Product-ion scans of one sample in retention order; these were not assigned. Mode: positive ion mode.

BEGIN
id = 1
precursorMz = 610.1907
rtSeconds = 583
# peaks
237.109 (999),
267.996 (288),
356.081 (690),
359.032 (566),
369.248 (535),
559.489 (350),
574.564 (124),
592.571 (535),
607.348 (597),
607.421 (258)
END

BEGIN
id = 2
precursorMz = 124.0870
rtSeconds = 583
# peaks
123.092 (142),
123.124 (40),
123.961 (95),
124.034 (41),
124.086 (999),
124.168 (16)
END

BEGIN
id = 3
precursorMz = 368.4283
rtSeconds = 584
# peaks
197.100 (162),
300.302 (51),
355.068 (137),
366.133 (135),
368.424 (999)
END

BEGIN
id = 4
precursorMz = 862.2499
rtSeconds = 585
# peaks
95.088 (474),
200.094 (333),
223.061 (461),
270.996 (265),
282.049 (132),
341.005 (166),
355.069 (278),
358.065 (218),
491.902 (47),
845.687 (209),
858.619 (235),
860.134 (184),
860.187 (444),
860.247 (222),
862.260 (999)
END

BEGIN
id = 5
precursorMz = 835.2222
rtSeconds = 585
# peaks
207.027 (534),
225.065 (408),
231.095 (295),
250.966 (255),
266.996 (999),
268.015 (162),
283.057 (214),
285.004 (275),
287.009 (230),
297.087 (307),
299.060 (271),
355.072 (975),
357.067 (364),
360.036 (327),
371.101 (688),
445.190 (146),
448.108 (227),
517.348 (166),
519.135 (303),
536.985 (263),
543.936 (227),
729.361 (243),
817.543 (162),
832.292 (198),
832.737 (158),
833.568 (218),
833.715 (235),
835.219 (732)
END

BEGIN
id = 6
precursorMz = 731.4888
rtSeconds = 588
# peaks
181.118 (51),
363.171 (41),
383.133 (78),
439.201 (145),
495.263 (102),
496.264 (44),
497.281 (49),
551.214 (40),
551.331 (49),
607.328 (29),
608.419 (58),
647.420 (38),
663.386 (38),
663.459 (121),
664.430 (52),
664.475 (101),
686.432 (255),
687.380 (52),
687.439 (341),
687.595 (40),
687.699 (29),
688.440 (176),
689.455 (46),
711.911 (59),
727.455 (29),
728.469 (44),
729.485 (30),
731.486 (999)
END

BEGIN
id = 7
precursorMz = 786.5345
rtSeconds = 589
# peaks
122.095 (27),
123.090 (206),
124.087 (999),
125.084 (222),
125.107 (38),
126.092 (28),
127.085 (41),
251.041 (30),
327.075 (65),
383.143 (92),
439.198 (157),
440.204 (43),
495.263 (211),
496.276 (59),
551.324 (88),
552.321 (46),
607.388 (147),
608.396 (45),
663.454 (365),
664.454 (158),
665.470 (39),
786.534 (44)
END

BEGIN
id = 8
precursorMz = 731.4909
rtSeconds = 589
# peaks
254.997 (40),
270.857 (20),
363.174 (41),
383.130 (43),
439.183 (40),
495.260 (204),
535.279 (29),
551.321 (70),
552.326 (36),
552.607 (62),
607.391 (123),
608.401 (37),
609.324 (26),
648.424 (19),
663.452 (220),
664.461 (83),
685.443 (47),
686.432 (308),
686.542 (46),
687.441 (774),
687.558 (22),
688.442 (215),
689.454 (78),
705.452 (24),
726.475 (27),
728.455 (60),
729.470 (32),
731.488 (999)
END

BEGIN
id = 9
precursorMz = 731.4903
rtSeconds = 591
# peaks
132.064 (23),
263.209 (63),
327.067 (29),
328.081 (73),
383.141 (131),
439.203 (145),
495.264 (245),
496.263 (84),
551.320 (206),
552.325 (86),
607.388 (146),
607.424 (60),
608.403 (61),
663.457 (132),
664.464 (59),
665.464 (84),
665.496 (75),
686.436 (183),
687.440 (421),
688.449 (193),
688.711 (55),
689.449 (106),
711.601 (35),
728.455 (24),
729.479 (46),
729.767 (19),
729.989 (30),
731.486 (999)
END

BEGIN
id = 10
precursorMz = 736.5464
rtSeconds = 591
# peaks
327.084 (340),
383.152 (138),
409.298 (32),
433.177 (121),
439.210 (160),
439.432 (101),
440.222 (135),
449.084 (182),
495.192 (185),
495.258 (315),
496.274 (229),
551.333 (436),
552.371 (234),
607.384 (140),
608.384 (103),
608.423 (123),
650.283 (138),
663.398 (123),
663.445 (883),
663.508 (202),
664.450 (271),
665.461 (79),
667.723 (81),
732.489 (202),
733.479 (125),
734.526 (143),
734.718 (59),
736.540 (999)
END

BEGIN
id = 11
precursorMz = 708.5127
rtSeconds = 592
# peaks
251.053 (67),
252.063 (31),
307.112 (45),
308.110 (34),
327.090 (92),
370.323 (34),
383.134 (282),
384.151 (36),
439.207 (477),
440.209 (238),
441.206 (45),
495.269 (497),
496.258 (140),
497.291 (66),
498.293 (57),
551.324 (583),
552.327 (292),
553.341 (34),
607.394 (544),
608.397 (239),
609.386 (90),
663.449 (693),
664.456 (241),
665.397 (31),
665.454 (154),
665.495 (48),
706.483 (50),
708.511 (999)
END

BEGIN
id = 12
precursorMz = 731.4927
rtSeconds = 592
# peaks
109.080 (148),
367.326 (77),
383.146 (82),
384.133 (68),
438.419 (52),
439.188 (35),
495.244 (177),
497.200 (65),
551.316 (109),
607.394 (34),
608.382 (65),
663.455 (296),
664.446 (110),
686.445 (129),
687.437 (402),
687.545 (140),
688.444 (317),
689.465 (109),
690.455 (76),
728.441 (90),
728.669 (64),
729.411 (90),
729.451 (39),
731.491 (999)
END

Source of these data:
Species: Homo sapiens
Instrument: maXis
Method: C18 reverse phase, ESI positive, maXis
Material: saliva
Extract: methanol-water (4:1)
Clinical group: severe dental caries
Dentition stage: Mixed
Title: Children Saliva
Repository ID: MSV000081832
